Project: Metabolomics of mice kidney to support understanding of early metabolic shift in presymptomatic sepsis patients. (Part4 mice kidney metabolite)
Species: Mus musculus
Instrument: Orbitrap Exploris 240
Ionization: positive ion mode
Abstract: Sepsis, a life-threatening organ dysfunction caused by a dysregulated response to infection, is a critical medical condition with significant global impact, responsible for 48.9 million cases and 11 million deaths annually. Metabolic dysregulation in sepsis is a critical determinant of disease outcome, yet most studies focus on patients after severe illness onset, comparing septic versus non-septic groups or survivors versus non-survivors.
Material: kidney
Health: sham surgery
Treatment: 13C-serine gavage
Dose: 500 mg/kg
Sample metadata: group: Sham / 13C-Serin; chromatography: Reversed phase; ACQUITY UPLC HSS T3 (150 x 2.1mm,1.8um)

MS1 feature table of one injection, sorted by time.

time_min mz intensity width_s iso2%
8.03 332.861 1.0e5 9 -
8.04 198.185 5.5e5 3 -
8.04 238.142 2.3e5 3 -
8.04 287.233 2.0e5 3 -
8.04 99.044 1.2e5 5 -
8.04 313.077 1.1e5 3 -
8.05 117.091 1.6e5 32 -
8.05 600.698 1.3e5 4 -
8.06 288.290 9.7e5 7 -
8.06 376.298 6.7e5 20 -
8.06 217.122 3.4e5 3 -
8.06 384.275 3.2e5 5 -
8.06 85.065 1.6e5 48 -
8.06 196.170 1.6e5 56 -
8.06 181.159 9.1e4 5 -
8.07 227.201 7.5e5 3 -
8.07 223.169 2.9e5 14 -
8.07 210.185 2.7e5 3 -
8.07 700.730 1.8e5 3 -
8.07 115.038 1.3e5 10 -
8.07 281.174 1.1e5 7 -
8.07 376.342 9.9e4 10 -
8.08 446.254 5.4e5 3 -
8.08 171.138 5.4e5 14 -
8.08 119.086 5.1e5 3 -
8.08 341.305 4.9e5 11 -
8.08 437.194 4.7e5 3 -
8.08 184.170 4.7e5 3 -
8.08 173.154 3.6e5 4 -
8.08 460.270 3.5e5 3 -
8.08 319.176 3.0e5 3 -
8.08 251.173 2.3e5 3 -
8.08 281.138 2.3e5 3 -
8.08 217.106 1.9e5 14 -
8.08 141.102 1.8e5 58 -
8.08 310.311 1.3e5 18 -
8.08 299.222 1.1e5 3 -
8.08 241.180 1.1e5 9 -
8.09 359.316 8.7e5 12 -
8.09 219.138 6.1e5 4 -
8.09 271.188 2.9e5 5 -
8.09 115.112 2.3e5 5 -
8.09 267.268 1.5e5 20 -
8.09 127.112 1.2e5 5 -
8.09 190.077 1.1e5 6 -
8.09 298.207 1.1e5 20 -
8.10 254.211 3.5e5 3 -
8.10 272.222 2.7e5 3 -
8.10 397.272 1.9e5 12 -
8.10 169.122 1.3e5 52 -
8.11 230.248 8.0e5 3 -
8.11 214.253 4.4e5 4 -
8.11 258.279 2.1e5 3 -
8.11 225.185 1.3e5 49 -
8.12 331.217 3.3e5 3 -
8.12 283.188 2.8e5 4 -
8.12 245.100 1.9e5 59 -
8.12 175.148 1.1e5 7 -
8.13 129.055 7.5e5 3 -
8.13 189.112 7.4e5 3 -
8.13 430.347 5.3e5 3 -
8.13 253.180 5.2e5 6 -
8.13 143.070 3.5e5 3 -
8.13 377.300 3.1e5 4 -
8.13 111.044 2.9e5 3 -
8.13 203.128 2.8e5 7 -
8.13 683.294 1.9e5 56 -
8.13 153.091 1.5e5 23 -
8.13 758.570 1.2e5 13 -
8.13 167.143 1.2e5 9 -
8.13 185.154 1.2e5 11 -
8.13 364.834 1.0e5 9 -
8.13 237.148 1.0e5 9 -
8.13 553.408 9.7e4 10 -
8.15 249.146 1.0e6 3 -
8.15 706.328 5.2e5 3 -
8.15 135.117 3.8e5 5 -
8.15 177.127 3.7e5 4 -
8.15 153.127 3.6e5 3 -
8.15 219.174 3.3e5 7 -
8.15 200.237 3.1e5 3 -
8.15 253.141 3.0e5 4 -
8.15 149.132 2.4e5 3 -
8.15 221.190 1.7e5 4 -
8.15 226.217 1.4e5 3 -
8.15 139.075 1.2e5 3 -
8.15 151.112 1.2e5 11 -
8.15 199.126 1.2e5 40 -
8.15 115.075 1.1e5 9 -
8.15 99.080 9.4e4 15 -
8.16 135.080 1.1e6 3 -
8.16 290.269 1.0e6 3 -
8.16 277.180 9.5e5 3 -
8.16 310.235 7.3e5 3 -
8.16 201.127 5.6e5 3 -
8.16 149.096 5.5e5 3 -
8.16 294.206 3.6e5 3 -
8.16 149.060 3.4e5 3 -
8.16 294.183 2.1e5 2 -
8.16 239.200 2.0e5 4 -
8.16 141.091 1.3e5 48 -
8.16 604.369 1.3e5 3 -
8.16 629.555 1.2e5 16 -
8.16 236.072 1.0e5 11 -
8.16 313.957 1.0e5 9 -
8.17 197.190 1.3e5 7 -
8.17 98.096 1.0e5 40 -
8.17 300.202 9.7e4 14 -
8.18 387.193 3.9e5 3 -
8.18 182.009 2.2e5 3 -
8.18 233.190 1.2e5 4 -
8.19 130.963 1.4e5 55 -
8.19 190.077 1.1e5 7 -
8.20 113.096 1.2e5 17 -
8.20 247.227 1.1e5 37 -
8.21 311.128 5.5e5 3 -
8.21 223.075 3.2e5 3 -
8.21 451.353 2.8e5 3 -
8.21 363.099 2.2e5 5 -
8.21 217.162 1.8e5 9 -
8.21 269.211 1.6e5 22 -
8.21 217.068 1.2e5 49 -
8.21 263.889 1.2e5 50 -
8.22 356.186 3.0e5 6 -
8.22 654.260 1.1e5 17 -
8.22 368.425 9.1e4 5 -
8.23 230.248 4.2e5 4 -
8.24 177.055 7.8e5 3 -
8.24 251.128 5.0e5 3 -
8.24 163.039 4.2e5 4 -
8.24 689.427 3.9e5 3 -
8.24 129.127 3.1e5 3 -
8.24 237.080 1.6e5 4 -
8.24 100.112 1.2e5 41 -
8.24 193.122 1.1e5 7 -
8.25 239.162 1.1e6 4 -
8.25 111.117 1.0e6 5 -
8.25 623.889 8.6e5 3 -
8.25 645.903 6.8e5 3 -
8.25 263.082 4.8e5 3 -
8.25 203.143 4.1e5 4 -
8.25 215.164 9.7e4 5 -
8.27 229.143 8.5e5 3 -
8.27 304.300 8.0e5 3 -
8.27 580.365 4.2e5 3 -
8.27 99.008 3.9e5 2 -
8.27 343.209 2.4e5 3 -
8.27 342.170 2.3e5 3 -
8.27 173.080 2.1e5 4 -
8.27 444.807 1.5e5 51 -
8.27 90.091 1.3e5 54 -
8.27 130.086 1.2e5 54 -
8.27 285.242 9.6e4 5 -
8.27 179.143 9.3e4 5 -
8.27 228.232 9.2e4 6 -
8.28 469.296 1.1e6 3 -
8.28 337.075 1.1e6 3 -
8.28 513.824 8.9e5 4 -
8.28 332.120 6.7e5 3 -
8.28 225.061 6.7e5 3 -
8.28 299.062 6.5e5 3 -
8.28 298.082 5.7e5 3 -
8.28 430.888 5.3e5 3 -
8.28 432.885 3.6e5 3 -
8.28 452.870 2.8e5 3 -
8.28 454.867 2.0e5 3 -
8.28 243.195 2.0e5 10 -
8.28 168.919 1.2e5 40 -
8.28 248.901 1.1e5 41 -
8.29 224.062 8.0e5 3 -
8.29 288.253 6.3e5 3 -
8.29 744.454 5.4e5 3 -
8.29 447.785 4.0e5 3 -
8.29 290.209 2.1e5 5 -
8.29 428.891 2.0e5 3 -
8.29 281.247 1.4e5 53 -
8.30 268.227 6.8e5 5 -
8.30 700.427 5.1e5 3 -
8.31 163.977 7.2e5 3 -
8.32 325.201 5.7e5 4 -
8.32 689.427 4.8e5 4 -
8.32 567.365 2.8e5 4 -
8.32 711.440 2.6e5 5 -
8.33 667.414 8.7e5 3 -
8.33 185.154 3.9e5 4 -
8.33 167.143 3.4e5 3 -
8.33 149.132 2.1e5 4 -
8.33 279.195 2.1e5 3 -
8.33 267.157 1.9e5 3 -
8.33 119.086 9.2e4 5 -
8.34 191.179 1.2e6 3 -
8.34 209.190 1.2e6 3 -
8.34 135.117 5.2e5 4 -
8.34 153.127 4.4e5 3 -
8.34 337.272 3.7e5 12 -
8.34 450.825 2.0e5 60 -
8.34 121.101 1.6e5 11 -
8.34 97.065 1.6e5 32 -
8.34 107.085 1.5e5 33 -
8.34 83.060 1.5e5 49 -
8.34 244.227 1.5e5 7 -
8.34 413.266 1.3e5 35 -
8.34 725.521 1.1e5 17 -
8.34 280.162 1.0e5 29 -
8.34 179.107 1.0e5 30 -
8.35 310.201 6.5e5 3 -
8.35 315.157 3.5e5 3 -
8.35 237.185 2.6e5 9 -
8.35 307.248 2.5e5 6 -
8.35 460.781 2.4e5 6 -
8.35 194.115 2.0e5 58 -
8.35 222.113 1.7e5 58 -
8.35 633.507 1.4e5 56 -
8.35 378.813 1.3e5 41 -
8.36 294.206 1.1e6 3 -
8.36 876.532 9.1e5 3 -
8.36 920.558 5.9e5 3 -
8.36 221.117 5.0e5 3 -
8.36 272.258 3.9e5 3 -
8.36 964.586 3.3e5 3 -
8.36 277.180 2.6e5 5 -
8.36 116.107 1.5e5 61 -
8.36 315.290 1.2e5 9 -
8.36 313.237 1.1e5 6 -
8.36 99.044 9.1e4 33 -
8.38 832.506 1.2e6 3 -
8.38 175.096 8.4e5 3 -
8.38 403.257 7.0e5 3 -
8.38 119.034 4.7e5 3 -
8.38 101.023 4.5e5 3 -
8.38 211.169 4.1e5 9 -
8.38 416.756 3.2e5 3 -
8.38 115.039 2.9e5 5 -
8.38 392.243 2.4e5 3 -
8.38 157.086 2.0e5 3 -
8.38 295.226 1.4e5 25 -
8.38 105.070 1.2e5 7 -
8.38 282.883 1.1e5 44 -
8.38 432.280 1.0e5 30 -
8.39 524.322 9.2e5 3 -
8.39 682.291 5.5e5 60 -
8.39 436.269 4.1e5 3 -
8.39 269.173 3.9e5 3 -
8.39 300.202 1.0e5 25 -
8.39 476.307 9.1e4 21 -
8.40 568.348 1.1e6 3 -
8.40 74.096 8.7e5 153 -
8.40 480.296 5.5e5 3 -
8.40 382.301 1.0e5 11 -
8.40 364.834 9.1e4 9 -
8.40 281.174 9.1e4 3 -
8.41 367.257 3.8e5 3 -
8.41 151.112 9.9e4 30 -
8.42 297.204 6.3e5 62 -
8.42 281.117 1.4e5 3 -
8.43 330.227 3.2e5 3 -
8.43 296.222 2.5e5 3 -
8.43 86.060 2.5e5 4 -
8.43 165.091 2.0e5 8 -
8.43 216.196 1.3e5 3 -
8.43 104.071 1.1e5 7 -
8.43 415.211 1.1e5 8 -
8.44 205.159 7.9e5 3 -
8.44 183.102 4.4e5 4 -
8.44 256.191 4.3e5 3 -
8.44 135.080 4.0e5 5 -
8.44 121.065 1.1e5 3 -
8.45 310.201 7.2e5 4 -
8.45 368.301 3.9e5 4 -
8.45 265.180 2.1e5 4 -
8.45 315.157 2.0e5 3 -
8.45 450.771 2.0e5 7 -
8.45 269.248 1.1e5 47 -
8.45 236.072 1.0e5 28 -
8.45 289.179 9.2e4 6 -
8.46 198.185 6.9e5 3 -
8.47 331.188 8.7e5 3 -
8.47 301.249 6.5e5 3 -
8.47 289.194 2.5e5 3 -
8.47 197.081 2.4e5 3 -
8.47 235.133 1.0e5 3 -
8.48 291.195 1.0e6 3 -
8.48 165.055 3.3e5 4 -
8.48 253.143 3.2e5 4 -
8.48 347.162 1.4e5 3 -
8.48 301.141 1.4e5 50 -
8.48 298.877 1.2e5 43 -
8.48 163.148 1.1e5 6 -
8.50 365.278 8.0e5 3 -
8.50 240.232 3.9e5 3 -
8.50 264.873 2.4e5 61 -
8.51 186.185 3.3e5 3 -
8.51 293.175 1.4e5 4 -
8.51 279.195 9.9e4 5 -
8.52 221.117 1.2e6 5 -
8.52 280.248 7.4e5 4 -
8.52 263.222 5.0e5 4 -
8.52 315.136 3.6e5 4 -
8.53 238.144 6.5e5 3 -
8.53 294.206 4.3e5 3 -
8.53 320.243 3.7e5 6 -
8.53 103.075 9.5e4 7 -
8.53 215.164 9.3e4 3 -
8.54 230.211 3.7e5 4 -
8.54 367.246 1.8e5 5 -
8.54 327.253 1.4e5 11 -
8.54 335.220 1.1e5 4 -
8.55 313.237 1.2e5 5 -
8.55 699.268 9.8e4 9 -
8.56 253.214 2.3e5 8 -
8.56 594.396 2.1e5 3 -
8.56 382.297 1.8e5 3 -
8.56 281.173 1.0e5 7 -
8.56 219.195 9.5e4 4 -
8.57 91.054 9.6e4 28 -
8.57 339.217 9.5e4 3 -
8.59 225.132 1.1e5 28 -
8.61 353.266 3.3e5 59 -
8.61 698.264 2.5e5 58 -
8.61 241.216 1.7e5 37 -
8.62 235.169 1.1e6 4 -
8.62 256.300 7.7e5 5 -
8.62 704.010 1.2e5 12 -
8.63 279.195 9.2e4 3 -
8.64 247.167 2.0e5 3 -
8.64 213.185 1.3e5 29 -
8.64 452.322 1.3e5 3 -
8.64 543.340 1.1e5 12 -
8.65 703.508 1.4e5 13 -
8.65 382.301 1.0e5 4 -
8.66 87.084 2.1e5 22 -
8.66 425.775 1.8e5 9 -
8.66 337.247 1.3e5 6 -
8.66 255.123 1.3e5 3 -
8.66 654.259 9.5e4 24 -
8.67 267.157 8.0e5 4 -
8.67 189.112 7.1e5 3 -
8.67 87.044 6.1e5 4 -
8.67 129.055 5.5e5 4 -
8.67 699.268 1.6e5 9 -
8.67 233.190 1.1e5 7 -
8.67 323.222 1.0e5 3 -
8.67 281.138 1.0e5 3 -
8.68 316.321 2.3e5 5 -
8.69 332.280 4.9e5 3 -
8.69 337.235 4.7e5 3 -
8.69 297.243 4.3e5 4 -
8.69 279.232 4.0e5 4 -
8.69 315.253 3.3e5 4 -
8.70 382.295 4.8e5 3 -
8.70 181.159 1.9e5 4 -
8.70 163.148 1.5e5 4 -
8.70 288.922 1.2e5 50 -
8.71 315.264 8.2e5 7 -
8.73 183.078 1.3e5 40 -
8.73 399.236 9.7e4 21 -
8.74 186.185 2.2e5 3 -
8.74 371.315 1.2e5 49 -
8.74 221.190 1.2e5 12 -
8.75 288.253 2.0e5 4 -
8.75 119.085 1.1e5 16 -
8.75 190.077 1.0e5 22 -
8.76 219.174 5.0e5 5 -
8.76 279.204 3.6e5 3 -
8.76 98.984 3.4e5 3 -
8.76 163.075 3.2e5 4 -
8.76 211.109 3.1e5 6 -
8.76 298.207 1.1e5 20 -
8.77 161.096 5.0e5 5 -
8.77 212.201 4.9e5 4 -
8.77 177.127 2.9e5 7 -
8.77 87.077 2.1e5 6 -
8.77 155.047 1.9e5 3 -
8.77 331.284 1.7e5 54 -
8.77 553.408 1.4e5 15 -
8.78 167.091 2.1e5 86 -
8.78 275.222 2.1e5 61 -
8.78 313.274 1.7e5 16 -
8.78 193.122 1.7e5 5 -
8.78 159.117 1.3e5 3 -
8.78 239.200 1.1e5 24 -
8.78 793.594 9.8e4 5 -
8.79 116.986 2.5e5 66 -
8.79 127.956 2.0e5 9 -
8.80 451.276 1.1e6 5 -
8.80 93.628 1.1e6 3 -
8.80 503.290 5.5e5 5 -
8.80 457.357 5.4e5 4 -
8.80 445.365 4.9e5 4 -
8.80 613.170 4.8e5 5 -
8.80 107.587 4.6e5 3 -
8.80 499.264 3.3e5 3 -
8.80 603.214 2.6e5 5 -
8.80 344.228 2.0e5 38 -
8.80 678.338 1.6e5 31 -
8.80 174.128 1.6e5 81 -
8.81 93.853 9.8e5 3 -
8.81 94.180 9.4e5 3 -
8.81 824.627 8.3e5 3 -
8.81 91.849 8.1e5 3 -
